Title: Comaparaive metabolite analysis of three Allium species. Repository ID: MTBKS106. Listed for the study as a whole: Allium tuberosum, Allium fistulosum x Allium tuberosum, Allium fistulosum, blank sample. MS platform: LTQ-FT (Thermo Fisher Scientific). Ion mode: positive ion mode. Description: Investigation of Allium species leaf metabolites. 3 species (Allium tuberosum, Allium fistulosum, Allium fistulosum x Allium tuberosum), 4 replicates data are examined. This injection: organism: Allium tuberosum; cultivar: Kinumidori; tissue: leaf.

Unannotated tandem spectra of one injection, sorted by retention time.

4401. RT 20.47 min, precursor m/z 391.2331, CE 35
<mz>135.0635 149.1296 166.9976 193.0289 211.1521 229.0269 279.0570 345.1518 355.1411 362.9647 372.4310 373.0443</mz>
<intensity>2.7 45.9 11.9 4.7 30.4 100.0 16.1 4.9 2.7 2.5 6.1 20.8</intensity>

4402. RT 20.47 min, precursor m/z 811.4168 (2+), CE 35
<mz>308.2296 456.0991 538.3100 555.3260 666.0414 667.0229 671.5861 680.1094 680.9935 722.6875 723.4627 727.8892 736.3453 737.1006 779.0724 780.3184 788.0878 789.1711 793.1974 794.0726 795.0587 801.6940 994.5027 995.6061 1065.5059 1066.4220 1164.5496 1165.5854 1166.5911 1221.5167 1222.5985 1223.5416 1358.6478</mz>
<intensity>4.8 2.3 2.6 2.9 20.1 4.1 3.0 81.0 16.3 21.4 3.6 7.9 100.0 94.2 2.4 2.8 27.1 9.5 11.1 5.8 2.1 11.1 6.0 2.4 13.1 5.9 31.3 14.6 4.4 9.5 8.8 2.4 2.2</intensity>

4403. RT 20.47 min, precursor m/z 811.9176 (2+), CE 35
<mz>308.1743 456.3270 665.7528 666.5652 680.2742 681.0325 722.8439 723.6494 727.8595 728.5826 736.8054 737.5468 788.5620 789.4319 793.3089 794.1017 802.1660 994.4913 995.5305 1065.4600 1066.4851 1067.4697 1164.5466 1165.6045 1166.5613 1221.6604 1222.5574 1223.6229</mz>
<intensity>2.9 2.1 2.8 15.0 50.2 22.6 15.2 6.8 3.1 5.3 100.0 48.7 22.2 3.6 5.6 9.1 10.2 2.6 4.1 4.5 8.0 3.1 8.0 19.8 8.1 3.3 6.9 3.8</intensity>

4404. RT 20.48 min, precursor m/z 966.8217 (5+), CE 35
<mz>372.7650 435.1854 647.3560 744.3447 745.4872 921.2741 946.9941 948.3613 950.0593 950.7435 952.0986 954.1031 1013.5500 1046.4443 1096.5245 1146.7065 1153.0854 1157.7131 1158.3657 1161.0566 1168.4159 1169.9189 1170.9601 1173.5200 1175.2776 1175.9419 1177.0250 1178.9780 1179.7660 1181.4202 1182.4019 1186.3840 1350.1490 1356.4730 1361.9719 1362.7535</mz>
<intensity>23.4 27.0 39.1 100.0 35.6 20.0 59.0 27.0 20.1 25.7 52.3 36.6 25.2 22.0 23.9 34.7 34.8 28.8 34.0 43.9 25.9 19.6 49.0 21.0 69.4 24.0 22.8 26.7 46.3 22.4 27.7 21.0 26.5 41.4 61.7 40.6</intensity>

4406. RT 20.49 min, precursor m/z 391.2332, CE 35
<mz>119.1101 133.1425 135.0617 149.0738 167.0002 175.1556 193.1258 211.2046 229.0664 278.9647 354.7173 372.3079 372.9945</mz>
<intensity>2.9 2.1 5.3 61.1 11.5 10.4 12.9 52.9 100.0 12.3 3.0 7.8 34.8</intensity>

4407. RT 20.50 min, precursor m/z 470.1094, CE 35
<mz>219.1105 251.1283 340.9915 348.1128 380.0699 451.9099</mz>
<intensity>12.4 3.3 8.0 100.0 17.7 2.9</intensity>

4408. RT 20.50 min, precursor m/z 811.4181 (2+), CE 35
<mz>308.2151 665.7792 666.5093 680.0689 680.9743 722.6774 723.5358 727.6737 736.6236 737.5750 787.9150 788.5875 793.2819 794.0583 801.6462 994.4590 995.4709 1065.4512 1066.4895 1164.4851 1165.5035 1166.4425 1221.6105 1222.5897 1223.6132</mz>
<intensity>2.0 6.5 7.5 48.4 11.1 12.8 2.4 5.5 100.0 14.9 11.2 7.9 5.3 4.4 6.0 3.7 2.5 6.4 3.5 12.1 9.7 3.2 7.5 4.4 2.3</intensity>

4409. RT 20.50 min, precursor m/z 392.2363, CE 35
<mz>126.1413 143.1906 153.9391 179.1903 181.2123 214.9644 227.1363 229.0482 230.0111 271.1249 278.3217 279.1953 281.6918 303.1195 305.2480 308.0235 310.0076 323.9301 331.0956 331.9234 333.0333 338.2757 345.9089 346.9581 348.2953 350.8810 355.2586 356.1381 357.7237 359.0369 363.6897 365.0481 374.0562 375.1370 376.9870 382.6942</mz>
<intensity>7.6 8.2 7.0 10.7 6.9 6.5 10.1 50.1 81.5 6.7 11.4 11.9 13.0 13.0 10.6 6.6 74.8 15.7 6.7 12.8 13.6 6.6 28.7 9.9 19.8 14.4 34.4 27.1 10.2 35.9 22.7 10.2 100.0 22.6 34.6 23.4</intensity>

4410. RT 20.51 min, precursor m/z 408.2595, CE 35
<mz>185.2236 198.8853 215.1512 224.0889 233.0769 246.0752 261.1082 264.9957 278.2133 279.2094 286.1580 293.2018 294.1575 307.1818 327.7145 331.3742 334.3837 337.0965 338.8028 341.8623 347.2548 359.1294 363.9813 365.0768 367.9237 371.8868 372.7158 377.1838 378.8981 379.7275 380.4505 390.1510 391.2103 392.9543 394.4001 399.3225</mz>
<intensity>7.1 34.5 11.2 9.1 73.2 26.7 9.5 8.1 9.8 21.3 8.5 12.6 16.7 19.6 13.8 13.8 9.5 15.7 11.6 7.4 15.1 33.3 7.2 15.1 10.9 29.8 16.0 35.3 21.4 43.1 19.9 50.3 100.0 57.4 9.4 43.1</intensity>

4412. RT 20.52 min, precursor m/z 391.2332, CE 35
<mz>135.0561 149.1021 167.0572 175.1945 176.0521 188.0980 193.1272 211.1703 228.9978 235.0809 278.9930 301.1941 307.0787 327.2607 345.0194 349.9040 355.0858 359.4038 363.0980 372.9209</mz>
<intensity>3.0 70.2 16.6 18.4 2.5 2.5 13.5 60.1 100.0 2.5 21.9 4.6 2.7 2.8 4.1 2.0 3.7 4.0 2.2 48.2</intensity>

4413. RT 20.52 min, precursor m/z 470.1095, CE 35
<mz>219.0912 251.0891 341.0170 348.1264 380.0458 451.9613</mz>
<intensity>8.9 2.0 6.2 100.0 15.1 3.2</intensity>

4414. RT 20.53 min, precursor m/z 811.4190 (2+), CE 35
<mz>308.2569 439.2151 456.2854 666.1619 667.1698 680.0748 681.0045 722.6413 723.6076 727.7219 728.3674 736.5873 737.5136 787.8315 788.5825 793.1427 794.0585 801.7691 994.4396 995.5040 1065.4529 1066.5668 1164.4966 1165.5200 1166.6235 1221.6523 1222.6492</mz>
<intensity>2.5 2.1 2.1 14.2 2.2 44.5 10.9 12.7 2.2 3.0 2.6 100.0 20.0 10.5 12.6 8.0 3.6 5.0 3.2 2.2 7.3 3.8 17.2 10.2 3.1 5.7 3.9</intensity>

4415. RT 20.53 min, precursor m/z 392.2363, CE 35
<mz>143.9076 145.0521 148.8954 197.9573 218.1067 222.0910 227.1663 229.1534 230.1113 234.1865 274.1900 289.3187 309.9412 320.2678 323.8561 328.3367 333.0475 334.8456 336.2838 338.0314 341.0847 345.9700 347.3783 351.0077 355.3632 356.0175 358.8802 360.1179 361.0671 373.4464 374.1679 375.2447 376.1358 376.9279 382.9554 388.7913</mz>
<intensity>10.0 8.9 12.2 19.8 10.7 10.6 9.2 17.1 50.0 12.8 11.5 15.9 64.5 12.7 34.8 11.3 21.1 8.6 14.6 24.3 9.1 19.2 21.2 22.3 10.1 19.6 53.4 22.7 19.7 37.6 100.0 22.0 27.0 23.8 62.2 29.9</intensity>

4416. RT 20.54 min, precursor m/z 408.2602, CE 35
<mz>177.0434 199.1080 229.1800 233.0830 238.1848 246.0818 263.9111 269.1320 278.9635 303.3172 316.1735 322.1586 333.1499 337.2112 339.2318 342.8738 347.9535 349.1506 352.1030 363.0550 365.3052 366.1892 367.0671 368.9402 371.1006 376.1468 377.1318 377.7942 379.2579 380.0080 382.0422 385.0859 387.9709 390.4070 391.3003 398.8259</mz>
<intensity>30.1 15.6 16.2 51.2 11.1 16.2 16.0 21.3 34.4 16.5 11.5 12.5 22.1 14.5 27.0 22.0 12.0 15.8 14.5 15.0 25.7 27.8 43.7 31.5 19.9 26.3 50.4 38.7 20.4 20.8 15.4 15.6 19.6 100.0 85.9 19.7</intensity>

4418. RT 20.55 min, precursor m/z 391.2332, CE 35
<mz>149.0440 167.0691 193.1053 211.1031 229.1102 260.1066 278.9846 345.1676 355.1219 368.1880 372.2916 372.9496 381.9753</mz>
<intensity>73.2 14.6 21.1 88.4 100.0 3.9 15.3 2.7 2.9 2.8 8.7 40.4 3.1</intensity>

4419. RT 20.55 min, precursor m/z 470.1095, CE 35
<mz>219.2034 251.1724 340.9394 348.1156 380.0236 451.9590</mz>
<intensity>7.6 4.3 7.2 100.0 30.6 6.3</intensity>

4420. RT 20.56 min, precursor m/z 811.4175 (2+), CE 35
<mz>308.2526 665.9816 666.9377 671.3848 680.1130 681.0357 722.6273 723.4735 727.7840 736.5803 737.5661 787.8328 788.6331 793.2256 794.1294 801.6726 994.4345 1065.5405 1066.4526 1164.5291 1165.5353 1166.5828 1221.6228 1222.6167</mz>
<intensity>2.4 13.1 2.3 2.2 51.6 9.2 12.4 3.8 3.6 100.0 17.2 12.1 11.8 9.0 5.8 5.3 3.6 8.3 3.7 16.4 10.7 3.0 6.5 3.7</intensity>

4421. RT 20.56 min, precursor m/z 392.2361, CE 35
<mz>144.0859 167.1085 181.0743 229.0894 230.1263 232.7472 261.1776 262.2779 268.1275 269.9100 302.1025 306.0350 308.1062 310.0668 311.1408 316.0431 323.9539 328.0696 329.0179 330.1119 346.0353 346.6827 348.0092 348.9858 350.9824 356.2000 359.1156 362.2259 365.2415 371.0447 372.0110 374.1151 377.1792 377.9174 382.7871 383.8015</mz>
<intensity>18.0 17.5 8.4 22.1 41.2 8.7 12.6 9.2 14.5 13.7 8.3 9.3 9.0 58.6 20.7 10.7 18.0 20.9 7.9 14.1 10.0 8.6 21.0 15.7 25.1 20.9 11.3 8.9 11.2 16.5 7.6 100.0 12.7 9.1 43.2 9.7</intensity>

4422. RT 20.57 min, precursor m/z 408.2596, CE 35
<mz>196.0926 199.0659 223.1398 227.0442 233.0805 234.9672 236.2724 241.8347 243.1259 267.2796 269.1487 287.1826 294.1035 307.2330 318.2380 327.4006 335.0556 338.8871 342.3280 344.0929 347.3271 349.3746 358.3174 362.1548 364.9550 366.8582 369.7425 376.2427 377.4433 378.4669 380.1204 381.2996 390.1608 391.2265 392.9871 399.1414</mz>
<intensity>15.9 64.4 13.4 15.3 27.1 10.1 9.6 13.3 12.6 22.5 27.4 34.4 24.0 14.9 19.8 30.2 20.0 56.5 41.2 12.2 30.2 49.3 17.2 17.9 11.6 62.7 19.1 30.5 17.3 39.4 19.1 23.2 29.4 100.0 66.1 51.2</intensity>

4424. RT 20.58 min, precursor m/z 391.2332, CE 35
<mz>137.1650 149.0961 161.1361 166.9034 201.0765 211.0243 229.0900 247.1488 257.2683 265.1899 267.2482 279.0294 288.2292 301.1280 305.2026 308.9794 319.1693 325.2874 330.1739 331.1205 337.2211 345.0776 346.9256 350.1066 353.1545 355.2659 357.9535 363.4324 366.9511 373.0881 374.4634 376.1757 377.0832 381.7506 382.3798 383.1430</mz>
<intensity>6.5 23.8 5.4 9.0 9.4 14.5 100.0 4.1 5.1 4.8 4.0 5.5 5.4 10.6 5.5 11.3 7.6 4.1 6.0 7.2 4.5 13.4 5.3 11.4 4.1 4.9 8.5 11.7 7.9 67.9 12.7 5.6 4.2 14.7 11.1 6.4</intensity>

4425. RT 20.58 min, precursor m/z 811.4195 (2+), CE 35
<mz>308.2501 421.1353 439.1946 456.2244 538.3495 626.3738 666.0880 666.9190 671.1549 679.8437 680.5694 681.4918 722.3954 723.1382 724.0706 727.6811 728.5742 736.2881 737.0750 780.4129 788.1119 789.0915 792.8467 793.6496 794.6291 801.8419 994.4776 995.5078 1065.4592 1066.5430 1067.6011 1164.5286 1165.5046 1166.6379 1221.5659 1222.5824</mz>
<intensity>4.3 2.4 3.9 3.0 2.7 2.3 22.6 4.2 2.1 43.7 51.5 4.4 14.8 12.0 2.1 10.5 3.1 79.8 100.0 3.2 30.3 6.4 2.5 12.9 2.5 11.4 5.2 2.6 13.0 5.0 2.2 29.1 14.6 6.3 10.5 6.3</intensity>

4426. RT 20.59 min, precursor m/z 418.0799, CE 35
<mz>122.8658 133.1538 148.0469 167.0896 169.1477 173.2144 181.0292 202.9747 216.1915 217.1988 249.1018 262.2984 300.2094 302.1828 308.3277 319.3491 329.0189 331.3925 336.0733 345.3894 350.0124 371.8251 373.1218 374.2321 376.2556 377.0877 380.3490 385.1957 386.3245 387.0826 390.0486 399.2769 400.2325 400.9472 403.1318 409.4446</mz>
<intensity>9.1 26.8 12.5 10.7 9.4 20.4 10.8 12.2 45.3 17.6 7.6 10.5 19.2 23.1 15.4 15.2 11.4 21.9 9.2 10.8 14.0 66.2 46.0 15.6 12.1 26.0 20.8 12.8 12.9 9.2 10.3 30.5 100.0 11.0 18.7 17.4</intensity>

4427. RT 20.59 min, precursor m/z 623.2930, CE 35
<mz>251.0591 287.2370 288.3398 289.1650 301.1792 361.1910 375.3189 379.1743 411.1327 413.2174 415.0238 424.4083 428.8517 431.0695 443.3702 461.0582 476.5250 497.8533 505.1738 517.1609 533.3435 536.9245 541.4599 544.3388 549.8636 558.8845 559.5781 561.1716 577.1359 579.1907 581.1890 590.4825 591.3406 599.3134 605.1226 609.4616</mz>
<intensity>8.6 32.9 19.1 18.8 24.1 8.9 15.2 21.9 87.4 11.7 18.4 8.6 9.5 13.4 9.5 26.8 9.5 12.3 9.2 16.4 9.3 8.3 18.1 10.2 8.1 47.7 19.3 10.2 12.9 14.3 15.8 12.4 45.2 10.9 100.0 9.5</intensity>

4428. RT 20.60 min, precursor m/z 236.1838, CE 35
<mz>151.1966 166.0913 218.0629 220.9211</mz>
<intensity>9.1 100.0 3.6 3.3</intensity>

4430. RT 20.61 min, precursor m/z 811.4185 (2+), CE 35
<mz>308.2397 456.2483 538.4445 666.1437 680.0712 681.1408 722.7166 723.5108 728.1644 736.5798 737.4943 788.0855 789.0269 792.9861 793.7023 801.7347 994.4626 1065.5007 1066.5658 1164.5117 1165.5459 1166.6039 1221.5867 1222.6843</mz>
<intensity>2.6 2.9 2.0 12.5 47.5 7.7 12.6 2.7 4.2 100.0 20.5 16.4 5.5 2.5 5.5 8.0 2.7 5.0 3.2 17.6 8.1 3.4 6.9 4.7</intensity>

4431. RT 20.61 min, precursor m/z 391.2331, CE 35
<mz>132.1090 149.1549 193.1095 211.1102 229.1456 250.7932 263.0246 269.3234 270.2595 278.9391 281.2730 282.2649 285.3546 287.2821 302.9488 305.1404 306.9005 308.9127 313.8670 317.1305 319.1229 331.1506 340.7634 345.0110 345.8748 347.1357 349.3093 350.0782 355.0490 359.7283 363.1548 368.0169 373.0689 374.0483 374.8281 381.9514</mz>
<intensity>6.1 35.0 3.6 11.2 100.0 4.8 6.5 6.0 6.7 8.8 5.4 3.8 6.6 3.7 3.5 3.7 4.6 8.6 5.9 3.6 5.4 4.6 5.6 23.0 14.5 8.5 6.4 18.3 26.7 10.0 8.2 5.6 79.2 8.3 3.7 9.9</intensity>

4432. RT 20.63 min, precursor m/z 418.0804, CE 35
<mz>134.1054 173.0174 217.1339 233.1987 255.9095 276.3228 286.1443 291.2156 292.9401 299.1637 302.0114 308.6866 315.3517 330.1388 332.3045 345.1873 350.1225 355.3458 357.3499 358.2633 361.1388 371.1334 371.9649 373.3556 374.1706 376.2319 381.7148 385.1519 387.2803 388.1595 394.2705 394.8855 399.1106 400.0700 403.0722 409.3528</mz>
<intensity>7.2 7.4 100.0 9.8 20.3 7.6 8.4 10.9 11.6 11.9 11.0 7.6 10.8 7.5 7.1 8.3 13.6 17.9 17.0 14.5 8.2 8.6 13.7 13.4 9.3 7.5 7.9 10.9 64.6 9.3 10.1 7.0 22.3 73.2 12.1 11.1</intensity>

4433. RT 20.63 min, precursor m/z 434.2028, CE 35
<mz>129.1427 133.0690 144.9991 147.0799 150.1778 155.1385 160.9106 163.0994 165.0660 168.9415 171.1715 173.0652 177.1978 189.0516 201.1475 207.0684 219.0483 222.8351 228.9765 231.1376 236.9522 241.0695 255.0212 257.1623 258.1581 258.8173 277.1041 284.9492 294.2419 294.9761 302.1671 415.1560 415.9912 416.7840 418.8868</mz>
<intensity>3.4 15.5 6.8 3.0 5.7 3.8 2.1 6.0 6.8 2.4 9.8 4.1 2.4 33.3 18.3 9.1 34.4 5.7 2.2 5.3 6.5 11.4 68.5 2.1 8.2 61.4 5.2 92.0 13.6 100.0 13.0 4.6 8.5 18.3 4.4</intensity>

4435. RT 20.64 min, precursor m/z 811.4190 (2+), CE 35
<mz>308.1744 538.2384 665.7742 666.4418 680.0895 680.8953 722.3710 723.0805 727.7163 728.5804 736.6122 737.5920 787.8348 788.5707 793.2092 794.1101 801.7440 994.3448 1065.4675 1066.4983 1164.4930 1165.5327 1166.4796 1221.4827 1222.6089</mz>
<intensity>2.6 2.0 4.8 7.6 44.5 10.6 8.2 9.7 4.0 2.8 100.0 17.6 10.6 10.8 6.8 3.9 8.0 3.6 7.5 3.8 14.3 8.5 3.7 5.0 5.4</intensity>

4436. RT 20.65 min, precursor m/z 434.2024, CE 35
<mz>127.1093 133.0864 145.0687 147.1015 150.1815 161.0991 163.0012 165.1302 171.1670 173.2010 175.1602 177.0463 189.0717 201.1493 207.2354 219.1455 222.8889 230.9278 237.0423 240.9645 249.0527 254.8157 258.1082 258.9889 276.9453 284.8743 294.9596 302.1983 402.1970 415.2193 416.2909 416.9450</mz>
<intensity>3.6 13.0 6.5 6.9 9.1 2.9 4.4 4.4 6.7 3.6 3.1 2.7 25.7 30.9 6.5 20.5 3.7 5.5 4.0 11.8 3.4 74.6 15.9 52.1 8.4 95.3 100.0 9.1 2.6 4.9 10.6 4.4</intensity>

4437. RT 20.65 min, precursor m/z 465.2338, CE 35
<mz>158.9448 218.1793 252.1682 271.1307 285.1629 287.1159 303.1217 313.1470 314.0374 317.0837 324.0754 326.1475 332.3907 334.0909 343.0009 352.3589 359.1150 361.1060 373.1696 377.1608 384.4538 388.0640 391.0522 398.2084 404.8963 406.8783 413.1364 414.2651 418.8762 420.2180 423.2579 429.1839 433.3094 436.7268 447.1721 455.8626</mz>
<intensity>7.9 8.3 9.1 7.6 100.0 14.5 43.7 9.5 11.9 9.8 29.1 10.8 11.8 10.2 13.6 14.4 15.6 20.3 11.0 9.8 7.5 8.7 9.7 9.8 11.7 35.4 13.4 13.9 13.1 13.9 17.5 7.3 14.1 14.1 79.2 11.7</intensity>

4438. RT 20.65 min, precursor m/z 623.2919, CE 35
<mz>287.0857 288.1981 301.1071 356.0029 375.0392 379.3356 393.3359 411.2365 412.2498 413.4454 414.9661 427.3549 431.2147 442.8508 448.2672 452.7607 456.9359 460.3174 477.4985 491.0430 526.2287 530.7324 532.8592 542.6110 559.0771 560.4709 577.3354 578.2966 579.2916 580.9001 587.2167 591.3074 596.4396 597.5914 605.0546 610.7300</mz>
<intensity>17.3 16.0 11.7 14.0 10.0 12.3 11.1 99.4 12.1 10.1 14.6 21.1 15.1 22.3 9.1 9.3 9.3 10.1 17.4 12.4 10.3 8.7 14.1 12.0 50.2 13.4 9.1 11.0 9.7 15.1 13.2 21.8 12.1 8.8 100.0 22.4</intensity>

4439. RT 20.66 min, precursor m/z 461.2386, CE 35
<mz>177.1534 193.1515 207.1538 212.9742 252.3134 273.2919 287.2959 289.3367 295.0999 299.2989 307.1915 328.8872 332.3811 335.3672 341.1476 343.1601 375.1433 379.8933 381.2404 385.1864 389.1259 394.8317 399.1465 400.2294 412.4350 414.0908 417.0446 420.0299 430.0155 430.9300 432.2978 436.7305 443.0363 444.7126 445.3612 455.5446</mz>
<intensity>6.7 4.5 2.9 3.1 10.8 3.0 2.7 4.8 2.8 7.8 3.8 3.8 3.5 4.9 5.4 3.5 4.8 4.7 4.7 11.5 2.8 14.5 5.2 3.1 3.5 3.5 3.2 2.9 19.0 2.8 2.6 2.6 100.0 22.3 8.3 2.9</intensity>

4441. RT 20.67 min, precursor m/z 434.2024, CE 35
<mz>132.9254 145.1539 147.1745 150.0999 155.1282 161.1129 163.0110 165.0783 171.1513 189.1442 201.1646 206.9135 219.1462 223.0339 231.1828 236.9051 241.0456 248.9171 254.8357 258.0543 258.8490 267.1794 276.8892 284.9381 294.9440 302.0788 415.8912 416.6768</mz>
<intensity>13.3 4.9 4.2 7.6 2.3 2.1 9.1 2.4 9.2 21.3 17.6 8.8 21.5 5.7 6.1 6.6 11.6 3.0 68.5 8.7 58.3 2.2 7.9 84.1 100.0 9.9 5.2 8.5</intensity>

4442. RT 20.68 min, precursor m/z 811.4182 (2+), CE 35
<mz>308.2748 456.2338 665.7731 666.5393 680.0755 681.0452 722.5962 723.4797 727.4595 728.0958 736.5820 737.4772 780.3666 787.8321 788.5745 793.2385 794.0728 801.6931 994.4975 995.6008 1065.5103 1066.5298 1164.5271 1165.5159 1166.5240 1221.5675 1222.6104</mz>
<intensity>3.3 2.1 6.5 9.1 45.9 10.3 12.7 2.9 2.3 3.9 100.0 19.6 2.2 9.5 9.0 5.5 4.4 5.9 3.6 2.8 6.9 3.8 15.7 7.9 2.8 6.4 5.9</intensity>

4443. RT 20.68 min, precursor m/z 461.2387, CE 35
<mz>176.9950 209.0963 251.2080 252.7664 284.1288 287.2015 299.3576 306.3054 318.1879 319.1113 322.9659 331.2733 333.1685 339.8287 340.9385 372.0809 374.8410 377.0746 379.7898 384.4651 391.2844 394.7738 413.9480 414.9942 416.1106 417.1322 428.0889 429.0612 430.0461 431.2831 433.2113 437.2022 442.7956 443.5175 445.2537 452.1854</mz>
<intensity>14.5 3.5 4.3 4.0 3.9 8.7 3.7 3.4 5.0 7.8 5.4 3.3 6.0 3.5 11.6 6.0 6.3 4.1 5.8 18.8 4.9 5.8 5.4 5.8 6.3 3.9 5.3 12.9 27.5 3.8 4.2 6.0 100.0 23.8 13.5 5.9</intensity>

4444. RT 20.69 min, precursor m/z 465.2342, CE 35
<mz>223.9230 267.2176 280.2947 285.2242 289.1600 301.1460 302.2426 303.1872 318.9547 327.1075 341.0456 343.1205 351.3929 353.1518 360.2834 374.8008 376.8996 379.2644 383.0631 401.2394 406.2529 407.7586 419.9453 421.1494 423.9598 429.1225 433.5071 434.9042 437.0476 437.8841 439.4796 442.8854 447.1639 448.0517 449.8517 459.0467</mz>
<intensity>4.2 4.4 4.6 30.2 6.9 4.0 3.9 30.9 4.1 7.0 4.9 5.8 4.2 8.5 3.8 4.1 13.4 4.1 4.8 6.7 5.5 5.3 3.9 9.1 4.5 8.9 8.1 9.0 6.5 5.6 6.0 5.9 100.0 10.6 3.9 11.2</intensity>

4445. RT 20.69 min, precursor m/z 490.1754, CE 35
<mz>155.0448 226.8722 244.0644 262.1175 334.0725 436.2141 454.0680 471.5148 472.1860</mz>
<intensity>55.6 14.3 100.0 6.7 8.5 6.1 16.7 6.7 73.4</intensity>

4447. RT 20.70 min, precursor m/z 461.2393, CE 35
<mz>213.1400 253.0784 282.8367 305.9257 307.2792 315.1172 318.6540 323.2018 338.2840 374.3961 380.3634 384.4314 385.2558 394.3775 399.1623 401.2390 402.2789 409.6756 414.1974 415.1517 417.1104 427.0089 427.9530 429.0712 430.1319 431.0329 431.8026 438.2860 440.9663 442.2746 443.0227 444.4911 445.2892 446.0586 452.0036 452.8116</mz>
<intensity>3.5 6.3 2.2 6.5 2.3 7.0 2.8 4.1 2.3 2.5 6.7 15.8 3.6 10.5 8.1 3.0 6.0 2.5 3.6 3.1 6.1 4.3 4.6 5.8 18.6 3.3 4.1 3.6 3.3 16.7 100.0 14.4 18.1 4.4 12.3 5.6</intensity>

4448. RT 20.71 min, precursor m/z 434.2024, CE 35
<mz>114.8817 127.0815 133.1003 145.0326 147.0999 150.1020 155.1945 163.0460 164.9097 171.0598 173.2263 189.0887 201.0583 207.2416 213.2025 219.0800 222.9944 231.1414 237.0004 241.0579 249.0140 254.9302 259.0310 277.1083 284.9227 295.0819 301.9825 402.3013 415.1630 422.0253</mz>
<intensity>2.8 3.4 18.0 7.1 2.9 10.4 3.4 9.2 4.7 7.9 2.3 31.7 27.7 7.0 2.2 39.0 5.5 5.2 8.3 15.3 2.8 77.4 73.9 8.0 100.0 93.5 12.3 2.7 2.2 2.2</intensity>
